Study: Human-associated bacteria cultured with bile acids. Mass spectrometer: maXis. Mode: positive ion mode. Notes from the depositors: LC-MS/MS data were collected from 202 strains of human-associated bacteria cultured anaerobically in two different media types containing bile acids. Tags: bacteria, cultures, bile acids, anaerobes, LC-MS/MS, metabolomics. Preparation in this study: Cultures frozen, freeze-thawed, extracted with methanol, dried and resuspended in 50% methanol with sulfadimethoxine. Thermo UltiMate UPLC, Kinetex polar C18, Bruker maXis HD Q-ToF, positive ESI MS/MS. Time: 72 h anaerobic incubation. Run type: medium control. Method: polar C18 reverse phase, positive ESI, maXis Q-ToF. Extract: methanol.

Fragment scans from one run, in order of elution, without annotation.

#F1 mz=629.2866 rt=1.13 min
86.093 [20], 171.077 [45], 185.091 [23], 242.111 [20], 313.145 [18], 331.167 [35], 355.167 [21], 386.141 [18], 388.189 [34], 501.228 [100]

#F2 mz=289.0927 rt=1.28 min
84.042 [12], 86.094 [32], 99.086 [8], 110.072 [8], 112.077 [12], 127.038 [100], 129.102 [7], 143.117 [17], 190.094 [8], 200.133 [7]

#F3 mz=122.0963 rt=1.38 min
77.038 [33], 79.055 [33], 91.051 [4], 93.072 [6], 95.049 [9], 102.048 [4], 103.055 [74], 104.059 [16], 105.043 [12], 105.070 [100]

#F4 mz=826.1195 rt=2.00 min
188.071 [39], 189.076 [5], 205.098 [19], 622.028 [100], 623.037 [10]

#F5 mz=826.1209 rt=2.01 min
188.071 [39], 205.100 [12], 622.029 [100], 623.033 [15]

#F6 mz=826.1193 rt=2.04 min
188.071 [49], 189.075 [5], 205.099 [14], 622.030 [100], 623.035 [11]

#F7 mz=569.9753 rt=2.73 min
86.097 [43], 120.079 [70], 169.097 [20], 213.124 [28], 219.151 [100], 227.101 [32], 245.127 [26], 247.143 [44], 316.172 [22], 318.182 [22]

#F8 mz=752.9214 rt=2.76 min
102.057 [30], 120.080 [32], 215.138 [100], 226.121 [28], 227.100 [29], 344.186 [58], 453.242 [46], 588.305 [40], 625.349 [28], 635.345 [30]

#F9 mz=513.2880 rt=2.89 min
84.042 [15], 86.096 [11], 171.148 [35], 217.133 [18], 245.115 [100], 246.116 [11], 342.182 [35], 427.272 [16], 455.266 [42], 456.270 [11]

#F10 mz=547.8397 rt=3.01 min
86.095 [64], 231.165 [22], 313.694 [24], 327.687 [35], 328.187 [22], 357.145 [21], 362.218 [36], 376.219 [100], 399.047 [27], 432.755 [26]

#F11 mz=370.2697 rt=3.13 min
132.079 [17], 174.152 [70], 183.152 [24], 184.157 [14], 190.841 [15], 229.156 [15], 257.185 [38], 271.205 [100], 331.810 [16], 338.072 [16]

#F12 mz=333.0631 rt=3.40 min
84.959 [7], 125.044 [8], 130.067 [47], 134.041 [9], 154.943 [9], 177.057 [11], 202.125 [9], 233.989 [8], 270.055 [9], 333.059 [100]

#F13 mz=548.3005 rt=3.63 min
86.096 [100], 136.075 [55], 165.052 [25], 182.084 [26], 201.107 [30], 295.162 [21], 339.200 [18], 342.185 [20], 347.170 [27], 410.241 [35]

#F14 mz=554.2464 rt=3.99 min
210.157 [1], 347.928 [1], 500.225 [2], 501.215 [1], 518.230 [3], 519.228 [1], 520.228 [1], 536.239 [11], 537.236 [3], 554.245 [100]

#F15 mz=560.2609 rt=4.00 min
258.047 [4], 300.025 [3], 337.250 [7], 417.242 [3], 471.661 [3], 506.224 [3], 554.242 [7], 558.247 [4], 558.373 [4], 560.263 [100]

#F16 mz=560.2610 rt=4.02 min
237.004 [9], 252.994 [12], 264.141 [11], 285.980 [10], 404.326 [11], 409.188 [11], 413.186 [10], 457.507 [10], 466.830 [9], 560.260 [100]

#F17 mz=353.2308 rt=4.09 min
110.033 [8], 119.087 [8], 136.927 [7], 166.089 [7], 171.115 [7], 174.127 [9], 204.938 [6], 287.117 [13], 288.942 [7], 353.229 [100]

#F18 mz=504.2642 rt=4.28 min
113.961 [13], 218.081 [13], 266.158 [13], 330.991 [13], 345.007 [12], 347.112 [12], 460.297 [15], 486.243 [22], 486.279 [13], 504.260 [100]

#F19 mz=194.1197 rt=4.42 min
77.036 [6], 98.972 [6], 107.048 [38], 118.907 [6], 133.063 [6], 135.044 [100], 136.046 [17], 136.930 [11], 149.062 [8], 163.112 [6]

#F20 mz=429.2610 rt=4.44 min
123.081 [14], 145.009 [19], 191.103 [14], 247.121 [16], 252.946 [14], 260.842 [14], 309.947 [16], 371.269 [15], 413.263 [16], 429.261 [100]

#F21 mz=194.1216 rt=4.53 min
107.049 [40], 107.963 [9], 135.045 [100], 139.934 [8], 142.964 [8], 149.940 [8], 162.924 [8], 165.022 [9], 189.005 [9], 194.119 [21]

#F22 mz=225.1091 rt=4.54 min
84.959 [26], 96.937 [22], 118.943 [50], 136.933 [18], 140.964 [19], 191.000 [58], 192.004 [18], 207.033 [100], 209.011 [58], 211.009 [18]

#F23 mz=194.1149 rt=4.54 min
80.057 [15], 84.959 [27], 107.048 [64], 108.062 [15], 135.044 [100], 136.049 [31], 139.940 [14], 150.941 [13], 165.022 [12], 186.935 [23]

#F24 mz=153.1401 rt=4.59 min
82.062 [6], 85.948 [10], 90.943 [10], 93.037 [8], 116.001 [11], 123.121 [11], 127.085 [8], 136.929 [6], 147.030 [7], 153.138 [100]

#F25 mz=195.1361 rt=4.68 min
79.054 [9], 84.078 [10], 91.053 [19], 106.072 [10], 107.046 [25], 122.077 [9], 124.055 [9], 135.045 [100], 162.897 [10], 185.068 [10]

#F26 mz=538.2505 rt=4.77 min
86.096 [22], 109.101 [12], 158.117 [12], 184.071 [19], 234.924 [11], 247.928 [11], 298.941 [13], 502.223 [17], 520.240 [16], 538.249 [100]

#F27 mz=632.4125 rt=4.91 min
355.264 [100], 356.267 [26], 357.271 [4], 373.274 [28], 374.276 [4], 431.278 [5], 447.242 [14], 465.252 [22], 466.255 [6], 483.266 [6]

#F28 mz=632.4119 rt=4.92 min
355.264 [100], 356.268 [33], 357.271 [5], 373.273 [17], 431.277 [7], 447.242 [15], 448.246 [5], 465.252 [33], 466.255 [8], 483.266 [7]

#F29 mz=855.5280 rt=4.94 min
86.098 [7], 416.748 [5], 431.279 [8], 447.240 [43], 448.245 [8], 449.257 [7], 465.251 [52], 466.259 [17], 483.265 [9], 855.528 [100]

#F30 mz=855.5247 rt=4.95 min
355.261 [14], 356.267 [8], 431.279 [10], 432.289 [7], 447.248 [40], 453.257 [9], 465.255 [56], 466.252 [14], 483.263 [8], 855.529 [100]

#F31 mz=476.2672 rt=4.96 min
195.145 [5], 337.262 [7], 355.263 [100], 356.267 [23], 357.273 [6], 432.282 [8], 447.243 [39], 465.253 [43], 466.250 [14], 473.310 [6]

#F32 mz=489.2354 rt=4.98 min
80.948 [52], 252.944 [16], 411.222 [21], 412.231 [19], 429.252 [16], 431.274 [31], 447.251 [43], 456.431 [15], 465.252 [100], 483.264 [42]

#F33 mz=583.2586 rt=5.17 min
251.124 [32], 338.710 [14], 343.131 [51], 407.201 [14], 495.194 [19], 509.228 [22], 523.231 [14], 565.249 [29], 568.228 [27], 583.259 [100]

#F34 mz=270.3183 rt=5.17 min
84.960 [17], 109.028 [12], 116.002 [11], 154.942 [11], 177.115 [15], 177.896 [12], 186.222 [100], 197.125 [15], 259.113 [17], 270.316 [62]

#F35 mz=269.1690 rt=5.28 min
82.944 [8], 84.959 [14], 119.084 [8], 156.998 [9], 165.967 [9], 174.946 [10], 186.223 [100], 204.887 [9], 211.762 [24], 221.907 [12]

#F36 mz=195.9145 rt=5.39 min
91.052 [23], 107.048 [100], 107.076 [8], 130.935 [8], 135.044 [85], 135.093 [10], 156.965 [12], 157.021 [8], 170.973 [15], 185.042 [8]

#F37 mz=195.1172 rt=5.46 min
91.055 [9], 100.074 [9], 107.048 [52], 108.051 [18], 131.929 [10], 135.044 [100], 149.107 [9], 175.920 [9], 188.933 [10], 190.910 [10]

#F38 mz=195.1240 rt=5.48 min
80.034 [6], 91.053 [6], 98.062 [9], 107.049 [39], 135.044 [100], 136.050 [6], 165.901 [6], 174.051 [7], 180.076 [8], 193.176 [6]

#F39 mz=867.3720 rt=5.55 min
261.123 [4], 437.192 [7], 453.169 [100], 454.171 [21], 455.175 [14], 532.994 [5], 638.644 [5]

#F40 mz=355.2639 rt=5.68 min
115.056 [20], 119.086 [20], 145.103 [27], 147.118 [27], 199.143 [22], 213.160 [24], 236.959 [22], 254.205 [20], 295.198 [18], 355.269 [100]

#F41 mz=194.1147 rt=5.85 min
99.982 [11], 105.070 [10], 106.069 [14], 107.048 [61], 108.051 [20], 111.984 [11], 133.021 [10], 135.043 [100], 162.894 [10], 169.915 [12]

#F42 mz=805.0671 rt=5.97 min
357.280 [6], 415.282 [100], 416.285 [21], 433.293 [18], 608.419 [6]

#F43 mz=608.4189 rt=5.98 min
247.169 [6], 357.280 [100], 358.283 [23], 412.272 [4], 431.246 [12], 432.249 [6], 449.257 [21], 450.263 [7], 467.269 [16]

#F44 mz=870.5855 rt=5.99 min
198.053 [4], 306.278 [6], 337.275 [100], 338.276 [24], 339.281 [6], 460.286 [21], 475.238 [12], 478.292 [83], 479.297 [14], 480.302 [11]

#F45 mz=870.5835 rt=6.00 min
263.239 [6], 306.280 [7], 337.274 [100], 338.276 [19], 460.284 [12], 474.244 [7], 475.233 [9], 475.789 [9], 478.291 [35], 479.303 [14]

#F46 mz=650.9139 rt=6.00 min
275.204 [17], 357.276 [60], 358.285 [35], 415.284 [28], 449.251 [27], 454.774 [79], 455.274 [61], 473.199 [100], 516.237 [17], 626.870 [17]

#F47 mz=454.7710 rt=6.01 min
147.117 [12], 215.181 [10], 221.153 [18], 357.281 [77], 358.285 [15], 415.283 [100], 416.283 [41], 431.242 [14], 433.293 [29], 449.262 [21]

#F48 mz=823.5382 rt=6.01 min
149.134 [10], 357.277 [13], 431.252 [48], 432.255 [18], 437.195 [21], 449.260 [40], 450.273 [19], 467.262 [52], 468.271 [13], 823.543 [100]

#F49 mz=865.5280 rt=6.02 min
80.948 [17], 82.946 [17], 289.158 [18], 337.275 [43], 473.240 [100], 474.247 [19], 475.239 [51], 475.795 [78], 476.292 [24], 478.293 [47]

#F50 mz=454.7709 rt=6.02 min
164.151 [8], 195.141 [7], 246.063 [7], 249.180 [5], 357.277 [44], 382.691 [8], 415.282 [100], 416.286 [45], 433.292 [20], 449.260 [15]

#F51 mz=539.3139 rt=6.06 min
86.096 [4], 104.107 [44], 146.982 [15], 337.272 [10], 483.247 [100], 484.252 [12], 502.328 [6]

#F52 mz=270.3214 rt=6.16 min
102.126 [42], 125.057 [38], 176.054 [52], 186.200 [37], 186.234 [100], 188.877 [53], 195.008 [38], 204.126 [44], 213.068 [56], 233.080 [64]

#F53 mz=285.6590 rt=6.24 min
104.110 [56], 181.031 [38], 184.076 [100], 199.859 [37], 208.090 [39], 243.132 [39], 256.006 [36], 266.210 [41], 268.110 [39], 283.313 [33]

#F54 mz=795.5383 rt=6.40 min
174.055 [15], 256.166 [10], 265.272 [11], 316.872 [11], 349.267 [17], 529.536 [13], 603.486 [12], 611.384 [13], 663.178 [11], 795.543 [100]

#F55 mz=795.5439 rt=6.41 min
142.950 [13], 184.072 [22], 205.001 [14], 294.989 [10], 320.009 [11], 366.328 [13], 384.852 [10], 521.614 [15], 778.006 [10], 795.545 [100]

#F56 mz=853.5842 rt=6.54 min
123.044 [8], 123.077 [9], 209.028 [9], 321.856 [8], 374.196 [8], 408.285 [9], 453.200 [8], 579.528 [10], 851.363 [8], 853.588 [100]

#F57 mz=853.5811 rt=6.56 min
140.067 [5], 169.961 [5], 204.088 [12], 329.219 [6], 492.891 [5], 619.933 [6], 692.973 [8], 760.777 [5], 794.596 [6], 853.586 [100]

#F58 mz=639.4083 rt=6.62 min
205.099 [6], 266.284 [9], 273.050 [11], 311.264 [7], 343.980 [7], 345.235 [11], 439.290 [6], 489.965 [6], 541.384 [6], 639.407 [100]

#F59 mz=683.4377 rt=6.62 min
144.084 [16], 184.054 [14], 244.105 [10], 288.011 [11], 294.086 [10], 416.916 [10], 537.201 [11], 578.351 [11], 610.176 [10], 683.437 [100]

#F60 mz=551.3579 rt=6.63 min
171.071 [11], 184.073 [31], 264.268 [16], 292.180 [9], 325.231 [10], 345.242 [19], 361.040 [10], 378.285 [16], 432.246 [10], 551.354 [100]
